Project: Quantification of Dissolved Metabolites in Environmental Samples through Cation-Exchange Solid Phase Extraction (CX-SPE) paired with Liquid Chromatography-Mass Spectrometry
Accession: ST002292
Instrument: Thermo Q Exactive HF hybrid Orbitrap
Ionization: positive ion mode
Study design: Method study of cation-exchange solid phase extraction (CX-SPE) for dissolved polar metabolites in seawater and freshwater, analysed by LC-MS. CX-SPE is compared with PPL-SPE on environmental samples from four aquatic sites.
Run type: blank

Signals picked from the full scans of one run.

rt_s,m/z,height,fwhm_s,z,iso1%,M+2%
896,737.730,2.4e4,14,-,-,-
896,732.774,2.4e4,12,-,-,-
896,713.874,2.1e4,18,-,-,-
896,98.985,1.6e4,121,-,-,-
896,209.154,1.5e4,166,-,-,-
896,115.095,1.5e4,42,-,-,-
897,158.913,5.2e4,26,-,-,-
897,349.118,5.1e4,10,-,-,-
897,252.138,4.7e4,18,-,-,-
897,451.994,1.8e4,18,-,-,-
898,360.855,1.7e4,12,-,-,-
899,312.041,1.9e4,18,-,-,-
899,157.029,1.6e4,6,-,-,-
900,340.865,6.5e4,25,-,-,-
900,518.761,2.6e4,18,-,-,-
901,354.027,1.2e5,45,1,10,10
901,404.819,9.4e4,12,-,-,-
901,473.976,8.6e4,24,-,-,-
901,105.045,5.2e4,11,-,-,-
901,524.769,4.4e4,11,-,-,-
901,580.764,2.1e4,18,-,-,-
901,396.925,2.0e4,10,-,-,-
902,276.976,2.1e4,16,-,-,-
902,546.750,1.8e4,4,-,-,-
902,127.050,1.7e4,55,-,-,-
902,540.742,1.6e4,7,-,-,-
904,306.852,1.2e5,27,-,-,-
904,426.801,4.0e4,13,-,-,-
904,448.783,1.9e4,17,-,-,-
905,495.958,1.9e4,21,-,-,-
907,166.916,3.7e4,72,-,-,-
907,107.061,3.7e4,17,-,-,-
907,70.066,9.9e4,23,-,-,-
907,112.062,8.2e4,16,-,-,-
907,96.056,6.4e4,15,-,-,-
907,120.056,4.3e4,15,-,-,-
907,144.081,1.8e4,13,-,-,-
907,98.097,1.6e4,30,-,-,-
907,86.097,1.6e4,46,-,-,-
908,322.826,2.6e4,23,-,-,-
908,120.081,1.7e4,15,-,-,-
908,84.081,1.7e4,27,-,-,-
908,137.071,1.5e4,306,-,-,-
909,180.895,8.5e4,50,-,-,-
909,346.844,3.9e4,31,-,-,-
909,108.045,1.9e4,27,-,-,-
909,102.034,1.7e4,28,-,-,-
909,498.855,1.6e4,34,-,-,-
909,342.900,1.6e4,55,-,-,-
909,326.852,1.5e4,53,-,-,-
910,206.909,1.7e4,12,-,-,-
912,220.887,3.7e4,68,-,-,-
912,376.849,2.0e4,79,-,-,-
912,198.124,1.8e4,119,-,-,-
912,328.843,1.5e4,77,-,-,-
913,222.879,2.7e4,72,-,-,-
914,105.045,5.0e4,8,-,-,-
916,198.149,1.8e4,256,-,-,-
917,405.200,4.4e4,76,-,-,-
917,376.008,4.1e4,55,-,-,-
917,244.906,1.8e4,55,-,-,-
917,420.877,1.7e4,212,-,-,-
917,412.816,1.6e4,33,-,-,-
919,250.051,5.3e4,90,-,-,-
919,193.095,2.7e4,127,-,-,-
919,542.820,1.6e4,37,-,-,-
920,167.107,1.5e4,56,-,-,-
923,104.107,4.8e4,91,-,-,-
923,262.872,1.9e4,62,-,-,-
926,126.078,2.0e4,86,-,-,-
926,141.114,1.5e4,58,-,-,-
927,245.079,2.3e4,88,-,-,-
927,360.868,2.2e4,42,-,-,-
928,520.837,1.6e4,205,-,-,-
932,167.093,1.6e4,111,-,-,-
933,105.045,4.5e4,6,-,-,-
940,105.045,4.4e4,5,-,-,-
944,384.222,1.5e4,30,-,-,-
946,164.971,1.9e4,71,-,-,-
948,156.991,5.7e4,72,-,-,-
948,115.964,2.7e4,51,-,-,-
948,158.986,2.5e4,21,-,-,-
948,142.098,1.7e4,75,-,-,-
948,145.097,1.5e4,21,-,-,-
949,208.934,3.8e4,60,-,-,-
951,230.917,4.2e4,70,-,-,-
951,141.983,2.8e4,45,-,-,-
951,180.982,1.8e4,94,-,-,-
952,112.062,6.7e4,13,-,-,-
952,178.986,4.2e4,72,-,-,-
952,186.953,2.1e4,68,-,-,-
952,108.045,2.0e4,20,-,-,-
952,86.097,1.7e4,31,-,-,-
952,164.107,1.7e4,258,-,-,-
952,210.930,1.6e4,67,-,-,-
953,96.056,4.9e4,20,-,-,-
953,209.013,2.0e4,67,-,-,-
953,222.950,1.8e4,55,-,-,-
954,139.988,5.8e4,73,-,-,-
954,207.018,4.9e4,70,-,-,-
954,120.056,2.8e4,21,-,-,-
954,70.041,1.6e4,25,-,-,-
955,194.997,2.1e4,65,-,-,-
956,193.002,4.7e4,71,-,-,-
957,105.045,4.3e4,7,-,-,-
957,214.984,2.8e4,61,-,-,-
958,165.991,1.5e4,57,-,-,-
961,232.912,1.5e4,67,-,-,-
963,105.045,4.7e4,6,-,-,-
965,294.952,4.6e4,389,-,-,-
965,292.036,2.0e4,83,-,-,-
966,200.968,1.8e4,68,-,-,-
970,169.002,1.5e4,46,-,-,-
972,224.882,1.5e4,26,-,-,-
973,166.975,3.8e4,386,-,-,-
974,162.907,2.3e4,20,-,-,-
976,105.045,4.5e4,9,-,-,-
976,184.889,4.0e4,24,-,-,-
986,105.045,4.4e4,6,-,-,-
987,254.980,1.5e4,75,-,-,-
992,212.075,4.0e4,25,-,-,-
992,70.041,1.5e4,26,-,-,-
993,126.970,3.4e4,55,-,-,-
993,176.139,2.0e4,272,-,-,-
996,105.045,4.6e4,17,-,-,-
996,250.025,2.7e4,49,-,-,-
998,202.180,2.1e4,332,-,-,-
1006,61.068,3.9e4,670,-,-,-
1007,105.045,4.5e4,12,-,-,-
1009,133.097,4.1e4,54,-,-,-
1010,155.087,5.9e4,391,-,-,-
1021,105.045,4.1e4,5,-,-,-
1025,400.888,8.2e4,243,-,-,-
1025,266.915,3.5e4,199,-,-,-
1025,396.917,3.5e4,178,-,-,-
1026,105.045,3.8e4,5,-,-,-
1026,304.900,3.1e4,192,-,-,-
1026,404.859,2.2e4,221,-,-,-
1028,391.961,1.8e4,161,-,-,-
1029,112.062,5.2e4,19,-,-,-
1029,449.338,4.1e4,313,1,40,-
1029,97.051,1.7e4,27,-,-,-
1030,184.889,5.0e4,15,-,-,-
1030,212.074,4.9e4,28,-,-,-
1030,105.045,4.1e4,7,-,-,-
1030,120.056,3.3e4,11,-,-,-
1030,382.877,3.1e4,197,-,-,-
1030,224.881,2.2e4,14,-,-,-
1030,135.067,1.6e4,143,-,-,-
1030,144.081,1.6e4,31,-,-,-
1034,162.907,2.3e4,19,-,-,-
1034,227.212,1.8e4,68,-,-,-
1035,322.910,5.3e4,161,-,-,-
1035,366.874,1.7e4,279,-,-,-
1036,105.045,4.0e4,7,-,-,-
1036,60.067,9.3e4,776,-,-,-
1036,442.860,2.1e4,199,-,-,-
1036,108.045,1.6e4,57,-,-,-
1041,87.092,1.4e5,9,-,-,-
1043,244.933,4.5e4,157,-,-,-
1044,474.894,1.6e4,80,-,-,-
1046,216.095,2.6e4,287,-,-,-
1054,344.892,3.3e4,187,-,-,-
1055,105.045,4.1e4,22,-,-,-
1062,422.869,3.9e4,230,-,-,-
1064,158.986,2.3e4,6,-,-,-
1066,105.045,3.9e4,16,-,-,-
1073,399.891,2.1e4,186,-,-,-
1073,506.852,1.7e4,65,-,-,-
1074,401.888,2.1e4,82,-,-,-
1079,288.937,1.5e4,9,-,-,-
1080,266.955,2.4e4,12,-,-,-
1082,105.045,3.8e4,9,-,-,-
1083,212.033,6.8e4,386,-,-,-
1085,224.100,1.5e4,196,-,-,-
1092,105.045,3.7e4,14,-,-,-
1104,189.020,2.6e4,319,-,-,-
1106,264.937,1.7e4,12,-,-,-
1107,242.955,2.3e4,11,-,-,-
1110,278.903,3.1e4,369,-,-,-
1113,105.045,3.4e4,7,-,-,-
1120,105.045,3.5e4,7,-,-,-
1121,256.059,3.1e4,385,-,-,-
1125,97.051,1.5e4,21,-,-,-
1125,70.041,1.5e4,30,-,-,-
1126,158.097,1.5e4,8,-,-,-
1133,105.045,3.3e4,13,-,-,-
1140,111.081,1.6e4,114,-,-,-
1145,105.045,3.5e4,27,-,-,-
1154,140.959,3.5e4,382,-,-,-
1166,164.067,1.6e4,270,-,-,-
1171,105.045,2.9e4,8,-,-,-
1184,85.051,2.3e4,17,-,-,-
1185,88.076,1.3e5,124,-,-,-
1185,112.062,8.5e4,12,-,-,-
1185,96.056,7.8e4,16,-,-,-
1185,120.056,4.0e4,13,-,-,-
1185,218.936,2.9e4,291,-,-,-
1185,107.061,2.8e4,18,-,-,-
1185,70.041,2.2e4,16,-,-,-
1185,97.051,2.0e4,25,-,-,-
1185,144.081,1.9e4,20,-,-,-
1185,120.081,1.9e4,16,-,-,-
1185,108.045,1.8e4,39,-,-,-
1186,105.045,3.1e4,15,-,-,-
1186,120.941,1.7e4,202,-,-,-
1186,142.098,1.6e4,154,-,-,-
1187,156.991,5.6e4,11,-,-,-
1188,227.211,1.8e4,110,-,-,-
1194,175.119,2.7e4,33,-,-,-
1194,398.841,1.6e4,139,-,-,-
1194,164.107,1.6e4,78,-,-,-
1195,362.023,3.1e4,194,-,-,-
1197,285.229,2.0e4,453,-,-,-
1198,474.268,1.6e4,84,-,-,-
1198,416.373,1.6e4,101,-,-,-
1199,240.918,2.6e4,202,-,-,-
1201,296.053,3.8e4,272,-,-,-
1201,202.933,2.8e4,211,-,-,-
1202,300.885,3.3e4,250,-,-,-
1208,105.045,2.8e4,15,-,-,-
1209,208.939,2.3e4,138,-,-,-
1209,102.034,2.0e4,39,-,-,-
1210,82.945,2.2e4,242,-,-,-
1211,80.948,5.3e4,384,-,-,-
1211,142.948,2.7e4,270,-,-,-
1213,250.892,4.9e4,200,-,-,-
1213,252.025,2.5e4,216,-,-,-
1214,310.877,7.8e4,203,-,-,-
1214,226.905,3.7e4,177,-,-,-
1214,115.964,2.6e4,78,-,-,-
1224,164.930,4.1e4,194,-,-,-
1224,105.045,3.0e4,33,-,-,-
1227,130.958,2.5e4,206,-,-,-
1227,239.923,1.7e4,196,-,-,-
1228,186.912,4.3e4,217,-,-,-
1228,158.986,2.0e4,22,-,-,-
1228,326.852,1.9e4,142,-,-,-
1228,274.936,1.6e4,125,-,-,-
1231,402.883,3.7e4,176,-,-,-
1232,78.956,4.4e4,389,-,-,-
1236,416.842,1.6e4,94,-,-,-
1237,167.154,1.6e4,58,-,-,-
1238,61.042,3.9e4,144,-,-,-
1238,374.904,2.4e4,71,-,-,-
1238,328.843,1.9e4,120,-,-,-
1245,143.154,1.6e4,155,-,-,-
1248,446.846,2.3e4,120,-,-,-
1248,262.872,1.9e4,202,-,-,-
1253,62.061,1.4e5,52,-,-,-
1255,87.092,1.3e5,5,-,-,-
1257,214.984,2.0e4,104,-,-,-
1257,356.856,1.6e4,36,-,-,-
1261,207.018,3.0e4,62,-,-,-
1262,105.045,2.7e4,27,-,-,-
1262,200.968,1.6e4,55,-,-,-
1262,141.983,1.6e4,73,-,-,-
1264,194.997,1.7e4,28,-,-,-
1265,268.893,5.0e4,124,-,-,-
1267,230.916,4.4e4,108,-,-,-
1267,139.988,4.0e4,68,-,-,-
1268,180.044,7.9e4,276,-,-,-
1268,123.041,2.5e4,256,-,-,-
1268,244.906,2.3e4,171,-,-,-
1268,210.930,1.5e4,46,-,-,-
1269,193.002,3.6e4,57,-,-,-
1269,208.934,2.9e4,65,-,-,-
1269,346.844,1.9e4,143,-,-,-
1269,186.953,1.9e4,61,-,-,-
1269,232.912,1.7e4,62,-,-,-
1269,270.909,1.5e4,52,-,-,-
1270,102.128,4.8e4,311,-,-,-
1270,178.986,3.6e4,32,-,-,-
1270,424.864,2.0e4,54,-,-,-
1271,120.024,2.8e4,123,-,-,-
1271,197.017,1.8e4,113,-,-,-
1272,318.900,5.7e4,174,-,-,-
1272,526.884,1.9e4,72,-,-,-
1272,296.045,1.8e4,13,-,-,-
1273,96.958,3.7e4,210,-,-,-
1273,203.956,2.7e4,142,-,-,-
1273,308.886,2.6e4,71,-,-,-
1273,227.175,2.2e4,308,-,-,-
1273,402.016,1.9e4,44,-,-,-
1273,548.865,1.6e4,50,-,-,-
1273,164.971,1.6e4,78,-,-,-
1274,145.076,8.5e4,334,-,-,-
1274,119.040,3.2e4,129,-,-,-
1274,198.001,2.4e4,35,-,-,-
1274,353.936,1.9e4,63,-,-,-
1277,146.926,2.0e4,165,-,-,-
1278,143.040,1.1e5,161,-,-,-
1278,162.929,5.3e4,185,-,-,-
1279,270.885,1.0e5,219,-,-,-
1279,184.920,3.2e4,109,-,-,-
1279,286.859,2.6e4,132,-,-,-
1279,238.889,2.1e4,114,-,-,-
1279,297.960,1.5e4,21,-,-,-
1279,220.925,1.5e4,152,-,-,-
1280,294.874,2.0e4,26,-,-,-
1280,304.860,1.9e4,114,-,-,-
1281,154.990,2.1e4,6,-,-,-
1285,161.050,4.4e4,133,-,-,-
1285,103.956,1.7e4,132,-,-,-
1286,164.007,9.2e4,735,-,-,-
1286,290.884,3.3e4,131,-,-,-
1286,380.900,2.9e4,126,-,-,-
1287,292.876,4.5e4,172,-,-,-
1287,306.852,3.7e4,201,-,-,-
1287,380.875,3.5e4,119,-,-,-
1288,181.034,9.3e4,239,-,-,-
1288,340.882,7.7e4,160,-,-,-
1288,296.918,5.5e4,177,-,-,-
1288,376.849,3.3e4,120,-,-,-
1288,157.029,2.9e4,107,-,-,-
1288,136.950,2.9e4,125,-,-,-
1288,486.865,2.1e4,99,-,-,-
1288,464.883,1.9e4,5,-,-,-
1288,374.858,1.6e4,126,-,-,-
1291,141.102,1.4e5,6,-,-,-
1291,123.092,1.3e5,4,-,-,-
1291,76.076,1.2e5,4,-,-,-
1291,105.066,1.2e5,7,-,-,-
1291,130.061,1.2e5,4,-,-,-
1291,102.067,1.1e5,4,-,-,-
1291,90.056,1.1e5,5,-,-,-
1291,139.087,9.6e4,4,-,-,-
1291,143.082,9.4e4,6,-,-,-
1291,98.097,8.1e4,3,-,-,-
1291,84.081,7.3e4,4,-,-,-
1291,175.098,6.8e4,6,-,-,-
1291,157.097,6.3e4,4,-,-,-
1291,61.042,5.9e4,29,-,-,-
1291,86.072,5.1e4,6,-,-,-
1291,153.102,5.1e4,7,-,-,-
1291,137.071,3.6e4,4,-,-,-
